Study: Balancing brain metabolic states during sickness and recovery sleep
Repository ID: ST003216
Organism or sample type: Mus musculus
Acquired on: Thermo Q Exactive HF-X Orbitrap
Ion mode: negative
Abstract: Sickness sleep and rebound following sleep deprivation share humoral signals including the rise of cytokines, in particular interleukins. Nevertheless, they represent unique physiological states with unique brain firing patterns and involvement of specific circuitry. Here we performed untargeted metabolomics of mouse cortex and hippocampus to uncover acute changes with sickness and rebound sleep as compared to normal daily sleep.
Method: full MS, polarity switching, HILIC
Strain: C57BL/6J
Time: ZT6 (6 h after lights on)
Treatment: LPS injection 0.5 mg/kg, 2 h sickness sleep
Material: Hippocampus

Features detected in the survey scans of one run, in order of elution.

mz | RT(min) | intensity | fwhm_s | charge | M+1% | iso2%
354.8792 | 11.86 | 5.2e5 | 68 | 1 | 14 | -
169.0868 | 11.88 | 4.0e5 | 208 | - | - | -
174.9983 | 11.90 | 3.7e5 | 4 | - | - | -
350.9736 | 11.90 | 3.5e5 | 12 | 3 | 41 | -
276.8859 | 11.90 | 3.0e5 | 37 | - | - | -
174.9748 | 11.91 | 2.1e6 | 9 | - | - | -
156.9619 | 11.91 | 6.1e5 | 13 | - | - | -
450.8458 | 11.91 | 3.1e5 | 102 | - | - | -
101.0607 | 11.95 | 4.2e6 | 7 | - | - | -
96.9695 | 11.95 | 2.8e6 | 9 | - | - | -
73.0295 | 11.95 | 1.9e6 | 7 | - | - | -
332.9100 | 11.95 | 1.4e6 | 67 | - | - | -
454.8355 | 11.95 | 2.9e5 | 19 | - | - | -
87.0451 | 11.97 | 3.7e6 | 8 | - | - | -
143.1076 | 11.97 | 3.2e6 | 6 | - | - | -
219.1753 | 11.97 | 3.2e6 | 30 | - | - | -
214.9365 | 11.97 | 2.5e6 | 16 | - | - | -
174.9694 | 11.97 | 5.2e5 | 16 | - | - | -
135.9449 | 11.97 | 4.2e5 | 60 | - | - | -
350.8673 | 11.97 | 3.4e5 | 12 | - | - | -
521.9834 | 11.97 | 3.0e5 | 7 | - | - | -
327.8395 | 11.97 | 2.8e5 | 24 | - | - | -
174.9377 | 11.99 | 2.0e6 | 15 | - | - | -
168.9907 | 11.99 | 8.3e5 | 9 | - | - | -
129.0192 | 11.99 | 7.9e5 | 9 | - | - | -
272.8874 | 11.99 | 7.6e5 | 217 | - | - | -
156.9298 | 11.99 | 5.8e5 | 11 | - | - | -
338.9885 | 12.01 | 1.6e6 | 9 | 1 | 9 | -
514.9527 | 12.01 | 4.7e5 | 8 | - | - | -
143.1076 | 12.03 | 3.2e6 | 6 | - | - | -
156.9498 | 12.04 | 6.7e5 | 43 | - | - | -
196.8947 | 12.04 | 5.0e5 | 209 | - | - | -
174.9145 | 12.06 | 3.3e5 | 22 | - | - | -
93.0344 | 12.08 | 3.9e6 | 12 | - | - | -
174.9362 | 12.10 | 7.3e5 | 4 | - | - | -
174.9753 | 12.12 | 1.7e6 | 17 | - | - | -
129.0920 | 12.14 | 2.6e6 | 18 | - | - | -
143.1076 | 12.16 | 3.3e6 | 13 | - | - | -
87.0450 | 12.18 | 3.2e6 | 12 | - | - | -
236.9123 | 12.18 | 1.2e6 | 9 | - | - | -
334.8893 | 12.18 | 6.1e5 | 33 | - | - | -
350.9737 | 12.18 | 3.1e5 | 18 | 3 | 44 | -
93.0345 | 12.19 | 3.7e6 | 7 | - | - | -
156.9498 | 12.21 | 6.1e5 | 31 | - | - | -
174.9409 | 12.21 | 2.9e5 | 8 | - | - | -
276.8801 | 12.27 | 4.5e5 | 117 | - | - | -
275.8817 | 12.29 | 1.5e6 | 257 | - | - | -
174.9682 | 12.29 | 3.8e5 | 26 | - | - | -
174.9380 | 12.31 | 1.8e6 | 9 | - | - | -
129.0386 | 12.31 | 4.2e5 | 17 | - | - | -
350.8676 | 12.31 | 3.2e5 | 21 | - | - | -
138.0195 | 12.33 | 3.6e6 | 8 | - | - | -
89.0243 | 12.33 | 1.2e6 | 38 | - | - | -
95.9800 | 12.33 | 6.6e5 | 111 | - | - | -
101.0607 | 12.34 | 4.0e6 | 9 | - | - | -
176.9606 | 12.34 | 3.2e6 | 10 | - | - | -
165.0192 | 12.36 | 4.1e5 | 38 | - | - | -
84.0090 | 12.38 | 1.8e6 | 12 | - | - | -
219.1753 | 12.40 | 3.2e6 | 21 | - | - | -
129.0920 | 12.40 | 2.5e6 | 12 | - | - | -
115.0399 | 12.40 | 1.0e6 | 122 | - | - | -
116.9284 | 12.40 | 8.2e5 | 110 | - | - | -
358.8379 | 12.40 | 5.5e5 | 19 | - | - | -
266.8973 | 12.40 | 3.1e5 | 6 | - | - | -
138.0196 | 12.42 | 3.9e6 | 9 | - | - | -
336.8686 | 12.42 | 3.0e6 | 17 | - | - | -
174.9757 | 12.42 | 1.5e6 | 10 | - | - | -
178.9151 | 12.42 | 1.1e6 | 19 | - | - | -
158.9502 | 12.42 | 8.2e5 | 137 | - | - | -
174.9476 | 12.42 | 3.8e5 | 13 | - | - | -
174.9647 | 12.42 | 3.8e5 | 10 | - | - | -
121.0294 | 12.44 | 4.2e6 | 15 | - | - | -
96.9695 | 12.44 | 2.6e6 | 12 | - | - | -
512.8325 | 12.44 | 9.1e5 | 15 | - | - | -
156.9425 | 12.44 | 5.6e5 | 46 | - | - | -
156.9619 | 12.44 | 4.8e5 | 26 | - | - | -
87.0451 | 12.46 | 3.3e6 | 22 | - | - | -
234.9357 | 12.46 | 6.1e5 | 29 | - | - | -
174.9364 | 12.47 | 7.2e5 | 4 | - | - | -
106.9646 | 12.47 | 4.4e5 | 21 | - | - | -
350.9739 | 12.47 | 3.0e5 | 49 | - | - | -
88.0403 | 12.49 | 3.2e5 | 66 | - | - | -
101.0607 | 12.51 | 4.4e6 | 11 | - | - | -
143.1076 | 12.51 | 3.3e6 | 17 | - | - | -
73.0294 | 12.51 | 2.1e6 | 31 | - | - | -
121.0294 | 12.53 | 4.3e6 | 6 | - | - | -
93.0345 | 12.53 | 4.1e6 | 12 | - | - | -
84.0090 | 12.53 | 1.7e6 | 8 | - | - | -
256.8713 | 12.53 | 9.5e5 | 120 | - | - | -
96.9600 | 12.53 | 6.1e5 | 40 | - | - | -
350.9101 | 12.53 | 4.7e5 | 16 | - | - | -
101.0607 | 12.61 | 4.1e6 | 8 | - | - | -
174.9523 | 12.61 | 2.0e6 | 15 | - | - | -
87.0450 | 12.62 | 3.2e6 | 16 | - | - | -
129.0920 | 12.62 | 2.5e6 | 12 | - | - | -
96.9695 | 12.62 | 2.4e6 | 16 | - | - | -
121.0294 | 12.64 | 4.2e6 | 7 | - | - | -
143.1076 | 12.64 | 3.4e6 | 17 | - | - | -
219.1753 | 12.64 | 2.9e6 | 10 | - | - | -
174.9373 | 12.64 | 1.1e6 | 30 | - | - | -
174.9985 | 12.64 | 2.9e5 | 18 | - | - | -
174.9520 | 12.68 | 1.7e6 | 34 | - | - | -
174.9701 | 12.68 | 3.4e5 | 16 | - | - | -
106.9645 | 12.68 | 3.2e5 | 11 | - | - | -
93.0344 | 12.70 | 4.1e6 | 12 | - | - | -
320.0620 | 12.70 | 7.2e5 | 9 | - | - | -
121.0294 | 12.72 | 4.2e6 | 11 | - | - | -
138.0195 | 12.72 | 3.7e6 | 16 | - | - | -
214.9365 | 12.72 | 1.8e6 | 61 | - | - | -
496.0263 | 12.72 | 7.0e5 | 9 | 1 | 19 | -
170.9969 | 12.72 | 2.9e5 | 102 | - | - | -
84.0090 | 12.74 | 1.9e6 | 22 | - | - | -
157.1232 | 12.76 | 4.1e6 | 4 | - | - | -
112.0515 | 12.79 | 1.4e6 | 41 | 1 | 5 | -
129.0920 | 12.81 | 2.3e6 | 9 | - | - | -
237.9076 | 12.81 | 8.3e5 | 9 | - | - | -
219.1753 | 12.85 | 3.1e6 | 9 | - | - | -
726.7946 | 12.85 | 2.3e6 | 129 | - | - | -
129.0385 | 12.85 | 3.7e5 | 136 | - | - | -
218.8984 | 12.85 | 3.5e5 | 15 | 2 | 23 | -
157.1232 | 12.87 | 4.2e6 | 18 | - | - | -
73.0294 | 12.87 | 2.1e6 | 16 | - | - | -
87.0450 | 12.92 | 3.1e6 | 3 | - | - | -
176.9606 | 12.92 | 2.7e6 | 16 | - | - | -
174.9752 | 12.94 | 1.3e6 | 7 | - | - | -
156.9424 | 12.96 | 5.9e5 | 22 | - | - | -
350.9102 | 12.96 | 5.3e5 | 19 | - | - | -
112.9372 | 12.98 | 1.1e6 | 11 | - | - | -
288.9011 | 12.98 | 4.2e5 | 10 | - | - | -
174.9440 | 12.98 | 3.5e5 | 19 | - | - | -
93.0344 | 13.00 | 3.9e6 | 20 | - | - | -
219.1753 | 13.00 | 2.9e6 | 7 | - | - | -
902.7583 | 13.00 | 3.5e5 | 75 | - | - | -
143.1076 | 13.02 | 3.5e6 | 10 | - | - | -
87.0450 | 13.02 | 3.2e6 | 21 | - | - | -
96.9695 | 13.02 | 2.4e6 | 15 | - | - | -
174.9396 | 13.02 | 7.7e5 | 4 | - | - | -
101.0606 | 13.04 | 4.4e6 | 56 | - | - | -
121.0293 | 13.04 | 4.1e6 | 15 | - | - | -
358.9063 | 13.04 | 8.0e5 | 252 | - | - | -
106.9645 | 13.04 | 3.3e5 | 33 | - | - | -
143.1075 | 13.07 | 2.9e6 | 3 | - | - | -
317.8737 | 13.09 | 1.4e6 | 9 | - | - | -
89.0243 | 13.09 | 1.0e6 | 25 | - | - | -
176.9606 | 13.11 | 2.6e6 | 7 | - | - | -
129.0920 | 13.11 | 2.5e6 | 15 | - | - | -
112.0515 | 13.11 | 1.3e6 | 16 | - | - | -
174.9375 | 13.11 | 1.3e6 | 19 | - | - | -
196.9759 | 13.11 | 4.7e5 | 9 | - | - | -
156.9300 | 13.11 | 4.1e5 | 20 | - | - | -
889.8036 | 13.13 | 3.3e5 | 40 | - | - | -
73.0294 | 13.15 | 2.0e6 | 6 | - | - | -
115.0399 | 13.15 | 9.5e5 | 52 | - | - | -
174.9737 | 13.17 | 7.4e5 | 6 | - | - | -
157.1232 | 13.19 | 4.2e6 | 8 | - | - | -
143.1075 | 13.19 | 3.2e6 | 16 | - | - | -
129.0919 | 13.19 | 2.5e6 | 12 | - | - | -
96.9695 | 13.19 | 2.3e6 | 12 | - | - | -
94.9903 | 13.20 | 4.4e6 | 3 | - | - | -
138.0195 | 13.20 | 3.7e6 | 22 | - | - | -
171.1389 | 13.20 | 1.5e6 | 15 | - | - | -
166.9935 | 13.20 | 1.3e6 | 8 | - | - | -
73.0294 | 13.22 | 2.0e6 | 20 | - | - | -
174.9750 | 13.22 | 1.0e6 | 10 | - | - | -
174.9694 | 13.22 | 3.4e5 | 24 | - | - | -
156.9493 | 13.24 | 4.1e5 | 35 | - | - | -
84.0090 | 13.26 | 1.6e6 | 15 | - | - | -
89.0243 | 13.26 | 1.1e6 | 7 | - | - | -
350.9080 | 13.30 | 4.7e5 | 19 | - | - | -
121.0293 | 13.32 | 4.3e6 | 16 | - | - | -
93.0344 | 13.32 | 4.1e6 | 27 | - | - | -
156.9617 | 13.32 | 4.1e5 | 9 | - | - | -
534.8703 | 13.32 | 4.1e5 | 132 | - | - | -
801.8216 | 13.32 | 3.7e5 | 43 | - | - | -
219.1752 | 13.34 | 3.1e6 | 4 | - | - | -
96.9600 | 13.34 | 4.6e5 | 128 | - | - | -
165.0191 | 13.34 | 3.8e5 | 36 | - | - | -
802.8047 | 13.34 | 2.9e5 | 7 | - | - | -
174.9526 | 13.35 | 1.4e6 | 12 | - | - | -
397.8398 | 13.35 | 3.6e5 | 9 | - | - | -
94.9903 | 13.37 | 3.9e6 | 7 | 1 | 1 | -
96.9694 | 13.37 | 2.2e6 | 10 | - | - | -
174.9521 | 13.37 | 1.6e6 | 19 | - | - | -
87.0450 | 13.39 | 2.9e6 | 9 | - | - | -
89.0243 | 13.39 | 9.8e5 | 4 | - | - | -
143.1075 | 13.41 | 3.0e6 | 9 | - | - | -
129.0919 | 13.41 | 2.4e6 | 6 | - | - | -
174.9377 | 13.41 | 1.3e6 | 15 | - | - | -
176.9606 | 13.43 | 2.4e6 | 3 | - | - | -
121.0293 | 13.47 | 4.1e6 | 11 | - | - | -
176.9605 | 13.48 | 2.3e6 | 13 | - | - | -
96.9694 | 13.48 | 2.2e6 | 7 | - | - | -
112.0514 | 13.50 | 1.3e6 | 4 | - | - | -
219.1752 | 13.52 | 2.9e6 | 11 | - | - | -
174.9518 | 13.52 | 1.4e6 | 12 | - | - | -
93.0012 | 13.52 | 8.9e5 | 107 | - | - | -
145.0980 | 13.52 | 4.8e5 | 11 | - | - | -
350.9084 | 13.52 | 4.3e5 | 31 | - | - | -
174.9695 | 13.52 | 3.6e5 | 12 | - | - | -
87.0450 | 13.54 | 3.2e6 | 11 | - | - | -
129.0919 | 13.54 | 2.6e6 | 17 | - | - | -
96.9694 | 13.54 | 2.2e6 | 11 | - | - | -
238.8915 | 13.54 | 2.2e6 | 3 | - | - | -
174.9750 | 13.54 | 1.2e6 | 7 | - | - | -
156.9616 | 13.54 | 3.6e5 | 8 | - | - | -
73.0294 | 13.56 | 2.0e6 | 7 | - | - | -
219.1752 | 13.58 | 3.0e6 | 6 | - | - | -
166.9935 | 13.58 | 1.1e6 | 9 | - | - | -
118.9420 | 13.60 | 1.5e6 | 4 | - | - | -
174.9761 | 13.60 | 8.7e5 | 6 | - | - | -
174.9527 | 13.62 | 1.3e6 | 12 | - | - | -
89.0243 | 13.62 | 1.1e6 | 16 | - | - | -
87.0450 | 13.63 | 3.2e6 | 9 | - | - | -
174.9377 | 13.63 | 1.1e6 | 13 | - | - | -
156.9299 | 13.63 | 3.4e5 | 15 | - | - | -
238.8830 | 13.65 | 5.5e5 | 12 | - | - | -
240.8957 | 13.67 | 1.5e6 | 6 | - | - | -
84.0090 | 13.69 | 1.7e6 | 10 | - | - | -
174.9503 | 13.69 | 4.0e5 | 8 | - | - | -
94.9904 | 13.71 | 3.3e6 | 7 | - | - | -
73.0294 | 13.71 | 1.9e6 | 6 | - | - | -
414.8554 | 13.71 | 1.3e6 | 11 | - | - | -
512.8321 | 13.71 | 6.2e5 | 13 | - | - | -
219.1752 | 13.73 | 2.8e6 | 7 | - | - | -
96.9695 | 13.73 | 2.2e6 | 8 | - | - | -
166.9936 | 13.73 | 1.1e6 | 7 | - | - | -
115.0399 | 13.73 | 9.5e5 | 229 | - | - | -
116.9284 | 13.73 | 8.3e5 | 48 | - | - | -
478.7905 | 13.73 | 7.1e5 | 8 | - | - | -
143.0712 | 13.73 | 3.2e5 | 130 | - | - | -
171.1027 | 13.73 | 2.8e5 | 93 | - | - | -
87.0450 | 13.75 | 3.2e6 | 6 | - | - | -
174.9746 | 13.75 | 1.1e6 | 11 | - | - | -
174.9635 | 13.75 | 4.6e5 | 22 | - | - | -
143.1076 | 13.77 | 3.0e6 | 6 | - | - | -
112.0515 | 13.77 | 1.3e6 | 9 | - | - | -
174.9526 | 13.77 | 1.2e6 | 4 | - | - | -
198.9084 | 13.77 | 8.4e5 | 9 | - | - | -
106.0409 | 13.77 | 3.7e5 | 7 | - | - | -
132.2698 | 13.77 | 3.2e5 | 8 | - | - | -
398.8240 | 13.78 | 3.6e6 | 9 | - | - | -
214.9365 | 13.80 | 1.5e6 | 13 | - | - | -
174.9751 | 13.80 | 1.1e6 | 3 | - | - | -
297.8750 | 13.80 | 3.2e5 | 7 | - | - | -
494.8219 | 13.82 | 2.4e6 | 9 | - | - | -
89.0243 | 13.82 | 1.1e6 | 29 | - | - | -
174.9389 | 13.82 | 9.0e5 | 8 | - | - | -
209.8932 | 13.82 | 4.0e5 | 8 | - | - | -
516.8036 | 13.82 | 3.6e5 | 10 | - | - | -
101.0607 | 13.84 | 4.3e6 | 11 | - | - | -
94.9902 | 13.84 | 3.7e6 | 10 | - | - | -
670.7865 | 13.84 | 1.2e6 | 10 | - | - | -
79.7154 | 13.84 | 3.0e5 | 10 | - | - | -
73.0294 | 13.86 | 1.9e6 | 19 | - | - | -
94.9903 | 13.88 | 3.2e6 | 8 | - | - | -
183.1124 | 13.88 | 1.1e6 | 6 | - | - | -
171.1390 | 13.90 | 1.5e6 | 51 | - | - | -
862.7824 | 13.90 | 2.9e5 | 9 | - | - | -
219.1753 | 13.92 | 3.0e6 | 17 | - | - | -
174.9373 | 13.92 | 1.1e6 | 9 | - | - | -
350.9077 | 13.92 | 3.5e5 | 25 | - | - | -
93.0346 | 13.93 | 3.8e6 | 8 | - | - | -
87.0451 | 13.93 | 3.2e6 | 15 | - | - | -
166.9936 | 13.93 | 1.1e6 | 4 | - | - | -
121.0294 | 13.95 | 4.0e6 | 12 | - | - | -
143.1076 | 13.95 | 3.2e6 | 17 | - | - | -
183.1125 | 13.95 | 1.9e6 | 10 | - | - | -
174.9609 | 13.95 | 1.3e6 | 49 | - | - | -
152.0352 | 13.95 | 5.9e5 | 425 | - | - | -
138.0933 | 13.95 | 2.8e5 | 12 | - | - | -
173.1044 | 13.97 | 1.5e6 | 13 | 1 | 8 | -
174.9749 | 13.99 | 1.2e6 | 9 | - | - | -
93.0345 | 14.01 | 3.9e6 | 9 | - | - | -
96.9695 | 14.01 | 2.1e6 | 8 | - | - | -
156.9619 | 14.01 | 3.9e5 | 7 | - | - | -
156.9495 | 14.03 | 3.8e5 | 27 | - | - | -
129.0192 | 14.03 | 2.8e5 | 49 | - | - | -
214.9365 | 14.05 | 1.4e6 | 35 | - | - | -
157.1232 | 14.07 | 4.2e6 | 12 | - | - | -
112.0515 | 14.07 | 1.3e6 | 19 | 1 | 5 | -
174.9384 | 14.07 | 1.1e6 | 7 | - | - | -
73.0295 | 14.08 | 1.7e6 | 8 | - | - | -
219.1753 | 14.10 | 2.9e6 | 15 | - | - | -
176.9606 | 14.10 | 2.1e6 | 17 | - | - | -
350.9088 | 14.10 | 4.0e5 | 30 | - | - | -
121.0294 | 14.12 | 4.1e6 | 4 | - | - | -
138.0195 | 14.12 | 3.8e6 | 26 | - | - | -
129.0920 | 14.16 | 2.5e6 | 22 | - | - | -
96.9695 | 14.16 | 2.1e6 | 20 | - | - | -
84.0090 | 14.16 | 1.7e6 | 21 | - | - | -
196.9384 | 14.18 | 1.2e6 | 127 | - | - | -
112.9854 | 14.18 | 5.6e5 | 302 | - | - | -
174.9494 | 14.18 | 4.2e5 | 11 | - | - | -
94.9902 | 14.20 | 3.1e6 | 9 | - | - | -
87.0451 | 14.22 | 3.3e6 | 13 | - | - | -
143.1075 | 14.23 | 3.0e6 | 13 | - | - | -
78.9590 | 14.25 | 4.4e6 | 7 | - | - | -
157.1232 | 14.25 | 4.0e6 | 4 | - | - | -
84.0090 | 14.25 | 1.8e6 | 6 | - | - | -
112.0515 | 14.25 | 1.2e6 | 6 | - | - | -
101.0606 | 14.27 | 4.2e6 | 26 | - | - | -
166.9935 | 14.27 | 1.2e6 | 13 | - | - | -
350.9330 | 14.27 | 3.9e5 | 42 | - | - | -
87.7320 | 14.27 | 3.7e5 | 133 | - | - | -
138.0195 | 14.29 | 3.6e6 | 7 | - | - | -
174.9393 | 14.29 | 5.1e5 | 3 | - | - | -
78.9589 | 14.33 | 4.3e6 | 11 | - | - | -
196.9384 | 14.33 | 1.3e6 | 19 | - | - | -
121.0293 | 14.35 | 4.1e6 | 9 | - | - | -
87.0450 | 14.35 | 3.2e6 | 8 | - | - | -
156.9421 | 14.35 | 3.6e5 | 16 | - | - | -
890.7866 | 14.35 | 2.9e5 | 12 | - | - | -
73.0294 | 14.36 | 1.9e6 | 8 | - | - | -
84.0090 | 14.36 | 1.5e6 | 10 | - | - | -
350.9082 | 14.36 | 3.9e5 | 25 | - | - | -
156.9304 | 14.36 | 3.4e5 | 7 | - | - | -
88.0403 | 14.36 | 3.0e5 | 409 | - | - | -
174.9436 | 14.40 | 3.3e5 | 36 | - | - | -
156.9291 | 14.40 | 3.0e5 | 8 | - | - | -
174.9746 | 14.42 | 9.8e5 | 6 | - | - | -
94.9901 | 14.44 | 2.8e6 | 4 | - | - | -
89.0243 | 14.46 | 1.1e6 | 40 | - | - | -
902.7581 | 14.46 | 4.1e5 | 88 | - | - | -
102.0559 | 14.48 | 5.0e5 | 257 | - | - | -
143.1076 | 14.50 | 3.3e6 | 18 | - | - | -
94.9902 | 14.50 | 3.2e6 | 7 | - | - | -
174.9608 | 14.50 | 1.3e6 | 19 | - | - | -
174.9382 | 14.50 | 1.0e6 | 7 | - | - | -
350.9325 | 14.50 | 3.8e5 | 22 | - | - | -
156.9305 | 14.50 | 3.1e5 | 8 | - | - | -
87.0450 | 14.51 | 3.1e6 | 7 | - | - | -
78.9590 | 14.53 | 4.3e6 | 8 | - | - | -
93.0345 | 14.53 | 3.6e6 | 3 | - | - | -
174.9368 | 14.55 | 8.8e5 | 7 | - | - | -
121.0293 | 14.57 | 4.1e6 | 16 | - | - | -
87.0450 | 14.57 | 3.1e6 | 7 | - | - | -
94.9902 | 14.57 | 2.9e6 | 3 | - | - | -
174.9751 | 14.57 | 1.0e6 | 12 | - | - | -
156.9498 | 14.57 | 3.6e5 | 13 | - | - | -
156.9614 | 14.57 | 3.3e5 | 7 | - | - | -
138.0195 | 14.59 | 3.4e6 | 4 | - | - | -
174.9526 | 14.61 | 1.4e6 | 39 | - | - | -
112.0515 | 14.61 | 1.3e6 | 17 | - | - | -
174.9695 | 14.61 | 3.0e5 | 11 | - | - | -
726.7945 | 14.63 | 2.5e6 | 111 | - | - | -
96.9695 | 14.63 | 2.2e6 | 29 | - | - | -
174.9522 | 14.63 | 1.3e6 | 20 | - | - | -
174.9378 | 14.63 | 1.1e6 | 8 | - | - | -
350.9092 | 14.63 | 4.2e5 | 21 | - | - | -
350.9083 | 14.63 | 4.1e5 | 36 | - | - | -
156.9424 | 14.63 | 3.7e5 | 13 | - | - | -
87.0450 | 14.65 | 3.0e6 | 7 | - | - | -
143.1075 | 14.65 | 3.0e6 | 7 | - | - | -
374.8660 | 14.65 | 8.7e5 | 115 | - | - | -
165.0191 | 14.65 | 3.6e5 | 22 | - | - | -
121.0293 | 14.68 | 4.2e6 | 4 | - | - | -
129.0919 | 14.68 | 2.4e6 | 15 | - | - | -
93.0344 | 14.70 | 3.7e6 | 16 | - | - | -
87.0450 | 14.70 | 3.1e6 | 7 | - | - | -
112.0515 | 14.70 | 1.3e6 | 6 | - | - | -
101.0607 | 14.72 | 4.4e6 | 24 | - | - | -
157.1232 | 14.72 | 4.1e6 | 13 | - | - | -
176.9606 | 14.72 | 2.0e6 | 16 | - | - | -
84.0090 | 14.72 | 1.9e6 | 12 | - | - | -
73.0294 | 14.72 | 1.8e6 | 25 | - | - | -
138.0195 | 14.74 | 3.8e6 | 13 | - | - | -
94.9902 | 14.74 | 3.0e6 | 20 | - | - | -
143.1076 | 14.74 | 2.9e6 | 6 | - | - | -
171.1390 | 14.74 | 1.5e6 | 40 | - | - | -
214.9365 | 14.74 | 1.4e6 | 20 | - | - | -
174.9609 | 14.76 | 1.1e6 | 10 | - | - | -
174.9750 | 14.80 | 1.1e6 | 16 | - | - | -
87.0451 | 14.83 | 3.1e6 | 8 | - | - | -
84.0090 | 14.83 | 1.7e6 | 15 | - | - | -
166.9936 | 14.83 | 1.4e6 | 38 | - | - | -
121.0294 | 14.85 | 4.2e6 | 13 | - | - | -
138.0195 | 14.87 | 3.8e6 | 10 | - | - | -
129.0920 | 14.87 | 2.4e6 | 11 | - | - | -
96.9695 | 14.89 | 2.0e6 | 6 | - | - | -
73.0294 | 14.89 | 1.9e6 | 9 | - | - | -
550.8303 | 14.89 | 8.4e5 | 114 | - | - | -
93.0345 | 14.91 | 3.5e6 | 8 | - | - | -
129.0921 | 14.91 | 2.2e6 | 7 | - | - | -
392.8767 | 14.93 | 1.5e6 | 229 | - | - | -
112.0515 | 14.93 | 1.3e6 | 15 | - | - | -
174.9755 | 14.93 | 1.0e6 | 11 | - | - | -
157.1232 | 14.95 | 3.9e6 | 7 | - | - | -
101.0607 | 14.96 | 4.3e6 | 4 | - | - | -
93.0345 | 14.96 | 3.8e6 | 4 | - | - | -
138.0195 | 14.96 | 3.7e6 | 10 | - | - | -
143.1076 | 14.96 | 3.0e6 | 13 | - | - | -
219.1753 | 14.96 | 2.9e6 | 22 | - | - | -
96.9695 | 14.96 | 1.8e6 | 4 | - | - | -
176.9606 | 14.98 | 1.9e6 | 53 | - | - | -
350.9084 | 14.98 | 4.0e5 | 20 | - | - | -
174.9746 | 15.00 | 9.1e5 | 4 | - | - | -
116.9284 | 15.00 | 8.1e5 | 44 | - | - | -
121.0294 | 15.02 | 3.8e6 | 7 | - | - | -
129.0920 | 15.02 | 2.2e6 | 4 | - | - | -
157.1232 | 15.06 | 4.0e6 | 18 | - | - | -
